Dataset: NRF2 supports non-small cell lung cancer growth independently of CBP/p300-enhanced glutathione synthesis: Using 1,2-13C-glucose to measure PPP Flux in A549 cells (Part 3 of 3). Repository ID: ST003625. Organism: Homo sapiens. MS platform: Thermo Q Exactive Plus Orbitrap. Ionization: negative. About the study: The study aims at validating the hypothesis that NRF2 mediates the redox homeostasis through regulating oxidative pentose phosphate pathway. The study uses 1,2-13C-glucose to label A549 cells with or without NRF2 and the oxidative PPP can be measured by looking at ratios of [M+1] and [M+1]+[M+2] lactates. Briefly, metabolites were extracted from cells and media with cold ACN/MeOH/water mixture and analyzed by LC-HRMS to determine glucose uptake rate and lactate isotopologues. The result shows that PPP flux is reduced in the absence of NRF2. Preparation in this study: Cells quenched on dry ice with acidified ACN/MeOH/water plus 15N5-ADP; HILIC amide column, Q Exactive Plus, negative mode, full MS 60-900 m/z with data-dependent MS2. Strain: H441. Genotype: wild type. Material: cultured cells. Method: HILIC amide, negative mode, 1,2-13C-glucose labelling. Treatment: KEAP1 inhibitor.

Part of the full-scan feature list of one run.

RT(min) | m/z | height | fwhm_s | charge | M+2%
11.44 | 91.030 | 1.0e6 | 2 | - | -
11.44 | 135.020 | 3.5e5 | 2 | - | -
11.45 | 84.950 | 1.5e6 | 3 | - | -
11.46 | 127.000 | 1.1e6 | 3 | - | -
11.47 | 89.023 | 1.9e6 | 3 | - | -
11.49 | 123.901 | 3.2e5 | 9 | - | -
11.50 | 96.968 | 1.2e6 | 3 | - | -
11.50 | 88.039 | 1.1e6 | 5 | - | -
11.50 | 127.000 | 1.1e6 | 5 | - | -
11.50 | 119.034 | 5.2e5 | 5 | - | -
11.50 | 114.055 | 6.6e5 | 4 | - | -
11.51 | 61.017 | 4.9e6 | 2 | - | -
11.51 | 115.039 | 4.1e5 | 38 | - | -
11.51 | 135.020 | 3.4e5 | 5 | - | -
11.52 | 82.953 | 4.1e6 | 1 | - | -
11.52 | 91.030 | 1.0e6 | 5 | - | -
11.53 | 88.039 | 1.1e6 | 4 | - | -
11.53 | 82.953 | 4.2e6 | 1 | - | -
11.53 | 96.968 | 1.2e6 | 8 | - | -
11.54 | 116.927 | 1.3e6 | 5 | - | -
11.56 | 84.950 | 1.5e6 | 5 | - | -
11.56 | 119.034 | 5.1e5 | 3 | - | -
11.58 | 127.000 | 1.0e6 | 2 | - | -
11.59 | 123.901 | 3.1e5 | 1 | - | -
11.60 | 135.020 | 3.7e5 | 3 | - | -
11.60 | 82.953 | 4.2e6 | 3 | - | -
11.60 | 91.030 | 9.9e5 | 2 | - | -
11.61 | 88.039 | 1.0e6 | 1 | - | -
11.61 | 114.055 | 6.3e5 | 7 | - | -
11.61 | 119.034 | 5.0e5 | 3 | 1 | -
11.62 | 82.953 | 4.0e6 | 2 | - | -
11.62 | 134.046 | 1.3e6 | 28 | - | -
11.64 | 84.950 | 1.5e6 | 2 | - | -
11.64 | 116.927 | 1.2e6 | 3 | - | -
11.65 | 91.030 | 9.9e5 | 3 | - | -
11.65 | 96.968 | 1.2e6 | 3 | - | -
11.66 | 114.055 | 6.5e5 | 1 | - | -
11.66 | 82.953 | 4.1e6 | 3 | - | -
11.68 | 91.030 | 1.0e6 | 3 | - | -
11.68 | 114.055 | 6.3e5 | 5 | - | -
11.69 | 89.023 | 2.0e6 | 3 | - | -
11.69 | 88.039 | 1.1e6 | 4 | - | -
11.69 | 119.034 | 5.5e5 | 3 | 1 | -
11.69 | 218.006 | 3.6e5 | 282 | - | -
11.72 | 84.950 | 1.5e6 | 4 | - | -
11.73 | 91.030 | 9.7e5 | 2 | - | -
11.73 | 89.023 | 2.0e6 | 9 | - | -
11.73 | 135.020 | 3.5e5 | 11 | - | -
11.74 | 116.927 | 1.2e6 | 4 | - | -
11.75 | 61.987 | 2.9e6 | 6 | - | -
11.75 | 91.030 | 9.8e5 | 1 | - | -
11.75 | 119.034 | 5.2e5 | 6 | - | -
11.77 | 84.950 | 1.4e6 | 1 | - | -
11.78 | 88.039 | 1.1e6 | 5 | - | -
11.79 | 127.000 | 9.8e5 | 1 | - | -
11.80 | 84.950 | 1.5e6 | 1 | - | -
11.80 | 96.968 | 1.2e6 | 3 | - | -
11.82 | 61.987 | 3.0e6 | 4 | - | -
11.82 | 84.950 | 1.4e6 | 2 | - | -
11.82 | 91.030 | 1.0e6 | 3 | - | -
11.82 | 127.000 | 1.0e6 | 4 | - | -
11.83 | 82.953 | 4.2e6 | 1 | - | -
11.83 | 88.039 | 1.0e6 | 3 | - | -
11.83 | 119.034 | 5.2e5 | 1 | - | -
11.83 | 114.055 | 6.3e5 | 7 | - | -
11.84 | 82.953 | 4.0e6 | 1 | - | -
11.84 | 84.950 | 1.5e6 | 1 | - | -
11.84 | 130.086 | 4.4e5 | 42 | - | -
11.85 | 88.039 | 1.0e6 | 2 | - | -
11.86 | 127.000 | 1.1e6 | 3 | - | -
11.86 | 84.950 | 1.5e6 | 2 | - | -
11.86 | 88.039 | 1.0e6 | 1 | - | -
11.87 | 96.968 | 1.1e6 | 5 | - | -
11.87 | 82.953 | 4.1e6 | 1 | - | -
11.89 | 82.953 | 4.3e6 | 2 | - | -
11.89 | 89.023 | 2.0e6 | 9 | - | -
11.90 | 116.927 | 1.1e6 | 3 | - | -
11.90 | 88.039 | 1.1e6 | 6 | - | -
11.91 | 73.028 | 5.1e5 | 41 | - | -
11.91 | 119.034 | 5.3e5 | 4 | - | -
11.92 | 82.953 | 4.2e6 | 2 | - | -
11.92 | 61.987 | 2.8e6 | 4 | - | -
11.93 | 84.950 | 1.5e6 | 4 | - | -
11.93 | 127.000 | 1.1e6 | 3 | - | -
11.93 | 116.927 | 1.3e6 | 2 | - | -
11.93 | 96.968 | 1.2e6 | 7 | - | -
11.93 | 135.020 | 3.3e5 | 4 | - | -
11.93 | 114.055 | 6.2e5 | 11 | - | -
11.94 | 119.034 | 5.1e5 | 1 | - | -
11.95 | 91.030 | 9.8e5 | 1 | - | -
11.96 | 119.034 | 5.1e5 | 2 | - | -
11.97 | 88.039 | 9.5e5 | 1 | - | -
11.97 | 73.028 | 5.3e5 | 3 | - | -
11.98 | 135.020 | 3.0e5 | 2 | - | -
11.99 | 116.927 | 1.2e6 | 4 | - | -
11.99 | 88.039 | 9.6e5 | 1 | - | -
11.99 | 119.034 | 5.0e5 | 2 | - | -
12.00 | 91.030 | 1.0e6 | 3 | - | -
12.00 | 84.950 | 1.5e6 | 2 | - | -
12.01 | 61.017 | 5.0e6 | 2 | - | -
12.02 | 73.028 | 4.8e5 | 1 | - | -
12.02 | 119.034 | 5.5e5 | 4 | - | -
12.02 | 89.023 | 1.9e6 | 2 | - | -
12.03 | 96.968 | 1.1e6 | 5 | - | -
12.05 | 84.950 | 1.5e6 | 2 | - | -
12.05 | 127.000 | 1.0e6 | 2 | - | -
12.05 | 61.987 | 2.8e6 | 5 | - | -
12.05 | 88.039 | 9.9e5 | 2 | - | -
12.05 | 89.023 | 1.9e6 | 2 | - | -
12.05 | 114.055 | 5.5e5 | 1 | - | -
12.05 | 135.020 | 3.0e5 | 3 | - | -
12.07 | 116.927 | 1.2e6 | 4 | - | -
12.07 | 91.030 | 9.9e5 | 3 | - | -
12.08 | 61.017 | 5.0e6 | 1 | - | -
12.08 | 89.023 | 1.9e6 | 2 | - | -
12.08 | 82.953 | 4.3e6 | 4 | - | -
12.10 | 116.927 | 1.2e6 | 2 | - | -
12.10 | 119.034 | 4.8e5 | 1 | - | -
12.12 | 82.953 | 4.1e6 | 2 | - | -
12.12 | 127.000 | 1.0e6 | 2 | - | -
12.12 | 84.950 | 1.5e6 | 4 | - | -
12.12 | 134.046 | 1.2e6 | 14 | - | -
12.12 | 96.968 | 1.1e6 | 2 | - | -
12.12 | 73.028 | 4.8e5 | 8 | - | -
12.12 | 61.017 | 4.9e6 | 1 | - | -
12.12 | 88.039 | 1.0e6 | 3 | - | -
12.12 | 91.030 | 1.0e6 | 4 | - | -
12.13 | 89.023 | 1.9e6 | 3 | - | -
12.13 | 127.000 | 1.1e6 | 2 | - | -
12.13 | 119.034 | 5.3e5 | 2 | - | -
12.13 | 61.987 | 2.9e6 | 4 | - | -
12.15 | 114.055 | 5.4e5 | 1 | - | -
12.16 | 82.953 | 4.3e6 | 1 | - | -
12.16 | 89.023 | 1.9e6 | 2 | - | -
12.16 | 127.000 | 1.0e6 | 3 | - | -
12.16 | 135.020 | 3.0e5 | 2 | - | -
12.16 | 96.968 | 1.1e6 | 5 | - | -
12.16 | 119.034 | 5.2e5 | 2 | - | -
12.17 | 82.953 | 4.1e6 | 1 | - | -
12.18 | 91.030 | 1.0e6 | 2 | - | -
12.19 | 82.953 | 4.1e6 | 1 | - | -
12.19 | 116.927 | 1.2e6 | 7 | - | -
12.19 | 89.023 | 1.9e6 | 2 | - | -
12.20 | 61.017 | 5.1e6 | 1 | - | -
12.21 | 84.950 | 1.5e6 | 7 | - | -
12.21 | 91.030 | 9.8e5 | 2 | - | -
12.22 | 88.039 | 9.2e5 | 4 | - | -
12.22 | 114.055 | 5.9e5 | 6 | - | -
12.23 | 89.023 | 2.0e6 | 2 | - | -
12.24 | 135.020 | 3.0e5 | 3 | - | -
12.24 | 96.968 | 1.0e6 | 1 | - | -
12.24 | 119.034 | 5.2e5 | 5 | - | -
12.25 | 116.927 | 1.2e6 | 2 | - | -
12.25 | 127.000 | 1.2e6 | 5 | - | -
12.25 | 115.039 | 4.3e5 | 16 | - | -
12.26 | 88.039 | 1.0e6 | 12 | - | -
12.26 | 61.987 | 2.9e6 | 8 | - | -
12.26 | 84.950 | 1.5e6 | 3 | - | -
12.26 | 123.901 | 3.9e5 | 44 | - | -
12.27 | 119.034 | 5.8e5 | 2 | 1 | -
12.28 | 82.953 | 4.2e6 | 3 | - | -
12.28 | 96.968 | 1.1e6 | 3 | - | -
12.29 | 116.927 | 1.2e6 | 3 | - | -
12.30 | 61.987 | 3.0e6 | 1 | - | -
12.31 | 127.000 | 1.1e6 | 1 | - | -
12.32 | 84.950 | 1.5e6 | 3 | - | -
12.32 | 91.030 | 1.0e6 | 6 | - | -
12.33 | 134.046 | 1.1e6 | 17 | - | -
12.34 | 89.023 | 1.9e6 | 2 | - | -
12.34 | 96.968 | 1.1e6 | 1 | - | -
12.34 | 91.030 | 1.0e6 | 2 | - | -
12.34 | 114.055 | 5.6e5 | 3 | - | -
12.34 | 135.020 | 2.9e5 | 6 | - | -
12.35 | 127.000 | 1.1e6 | 3 | - | -
12.35 | 111.019 | 1.0e6 | 5 | - | -
12.35 | 123.901 | 3.9e5 | 2 | - | -
12.36 | 61.987 | 2.9e6 | 8 | - | -
12.36 | 82.953 | 4.2e6 | 2 | - | -
12.36 | 84.950 | 1.6e6 | 2 | - | -
12.37 | 127.000 | 1.2e6 | 2 | - | -
12.38 | 119.034 | 5.8e5 | 3 | - | -
12.38 | 61.017 | 5.0e6 | 2 | - | -
12.38 | 91.030 | 9.9e5 | 1 | - | -
12.39 | 82.953 | 4.2e6 | 1 | - | -
12.39 | 88.039 | 9.4e5 | 3 | - | -
12.39 | 119.034 | 5.5e5 | 1 | 1 | -
12.40 | 123.901 | 4.0e5 | 2 | - | -
12.41 | 82.953 | 4.2e6 | 2 | - | -
12.41 | 127.000 | 1.1e6 | 2 | - | -
12.41 | 91.030 | 1.0e6 | 2 | - | -
12.42 | 119.034 | 5.4e5 | 1 | - | -
12.44 | 84.950 | 1.5e6 | 2 | - | -
12.45 | 82.953 | 4.1e6 | 2 | - | -
12.45 | 88.039 | 9.3e5 | 3 | - | -
12.46 | 116.927 | 1.2e6 | 11 | - | -
12.47 | 82.953 | 4.5e6 | 2 | - | -
12.47 | 61.987 | 3.0e6 | 9 | - | -
12.47 | 91.030 | 1.1e6 | 2 | - | -
12.48 | 96.968 | 1.2e6 | 7 | - | -
12.48 | 111.019 | 9.6e5 | 29 | - | -
12.48 | 89.023 | 2.0e6 | 3 | - | -
12.48 | 119.034 | 6.3e5 | 3 | - | -
12.49 | 127.000 | 1.4e6 | 6 | - | -
12.50 | 84.950 | 1.6e6 | 4 | - | -
12.50 | 135.020 | 3.2e5 | 5 | - | -
12.51 | 89.023 | 2.1e6 | 2 | - | -
12.51 | 116.927 | 1.2e6 | 2 | - | -
12.53 | 91.030 | 1.1e6 | 6 | - | -
12.54 | 127.000 | 1.6e6 | 9 | - | -
12.54 | 124.006 | 3.3e5 | 6 | - | -
12.56 | 88.039 | 9.4e5 | 6 | - | -
12.56 | 134.046 | 1.1e6 | 2 | - | -
12.56 | 135.020 | 3.1e5 | 2 | - | -
12.57 | 84.950 | 1.6e6 | 3 | - | -
12.57 | 114.055 | 5.4e5 | 14 | - | -
12.58 | 82.953 | 4.4e6 | 3 | - | -
12.59 | 91.030 | 1.1e6 | 3 | - | -
12.59 | 89.023 | 2.2e6 | 5 | - | -
12.59 | 134.046 | 1.0e6 | 2 | - | -
12.61 | 61.987 | 2.7e6 | 2 | - | -
12.61 | 116.927 | 1.3e6 | 2 | - | -
12.62 | 82.953 | 4.5e6 | 3 | - | -
12.62 | 89.023 | 2.1e6 | 1 | - | -
12.62 | 96.968 | 1.2e6 | 1 | - | -
12.63 | 61.987 | 2.8e6 | 1 | - | -
12.63 | 89.023 | 2.2e6 | 3 | - | -
12.63 | 116.927 | 1.2e6 | 2 | - | -
12.64 | 127.000 | 1.6e6 | 4 | - | -
12.64 | 91.030 | 1.1e6 | 3 | - | -
12.64 | 119.034 | 6.8e5 | 4 | - | -
12.64 | 92.927 | 3.3e5 | 14 | - | -
12.65 | 96.968 | 1.4e6 | 2 | - | -
12.65 | 84.950 | 1.6e6 | 3 | - | -
12.66 | 134.046 | 1.1e6 | 7 | - | -
12.66 | 119.034 | 7.0e5 | 2 | - | -
12.66 | 82.953 | 4.5e6 | 2 | - | -
12.66 | 114.055 | 5.4e5 | 13 | - | -
12.68 | 96.968 | 1.4e6 | 2 | - | -
12.69 | 91.030 | 1.2e6 | 3 | - | -
12.70 | 82.953 | 4.7e6 | 1 | - | -
12.70 | 84.950 | 1.7e6 | 3 | - | -
12.70 | 96.968 | 1.4e6 | 2 | - | -
12.71 | 89.023 | 2.3e6 | 8 | - | -
12.72 | 61.987 | 3.0e6 | 7 | - | -
12.72 | 119.034 | 7.2e5 | 3 | 1 | -
12.72 | 82.953 | 4.9e6 | 3 | - | -
12.73 | 84.950 | 1.8e6 | 2 | - | -
12.73 | 135.020 | 3.0e5 | 3 | - | -
12.75 | 84.950 | 1.7e6 | 1 | - | -
12.75 | 119.034 | 7.0e5 | 1 | - | -
12.75 | 96.968 | 1.4e6 | 5 | - | -
12.76 | 127.000 | 1.4e6 | 3 | - | -
12.77 | 116.927 | 1.3e6 | 5 | - | -
12.77 | 134.046 | 1.1e6 | 3 | - | -
12.78 | 119.034 | 7.6e5 | 3 | - | -
12.80 | 116.927 | 1.4e6 | 3 | - | -
12.82 | 91.030 | 1.2e6 | 2 | - | -
12.82 | 119.034 | 7.5e5 | 1 | - | -
12.82 | 84.950 | 2.0e6 | 7 | - | -
12.82 | 134.046 | 1.1e6 | 3 | - | -
12.84 | 119.034 | 7.5e5 | 3 | - | -
12.85 | 89.023 | 2.3e6 | 2 | - | -
12.85 | 91.030 | 1.2e6 | 6 | - | -
12.85 | 61.987 | 3.2e6 | 6 | - | -
12.86 | 116.928 | 1.5e6 | 1 | - | -
12.86 | 127.000 | 1.4e6 | 4 | - | -
12.86 | 134.046 | 1.1e6 | 1 | - | -
12.86 | 311.169 | 7.2e5 | 3 | 1 | -
12.87 | 325.185 | 8.6e5 | 3 | 1 | 6
12.88 | 61.987 | 3.4e6 | 2 | - | -
12.88 | 89.023 | 2.1e6 | 5 | - | -
12.88 | 339.200 | 6.0e5 | 3 | 1 | -
12.89 | 127.000 | 1.3e6 | 1 | - | -
12.90 | 256.236 | 6.3e5 | 4 | - | -
12.90 | 346.260 | 5.0e5 | 4 | 1 | -
12.91 | 116.927 | 1.9e6 | 1 | - | -
12.91 | 134.046 | 1.3e6 | 3 | - | -
12.91 | 111.019 | 8.9e5 | 4 | - | -
12.91 | 119.034 | 7.6e5 | 3 | - | -
12.92 | 61.987 | 3.7e6 | 2 | - | -
12.92 | 127.000 | 1.3e6 | 4 | - | -
12.92 | 283.264 | 4.3e6 | 5 | 1 | -
12.95 | 119.034 | 7.5e5 | 3 | - | -
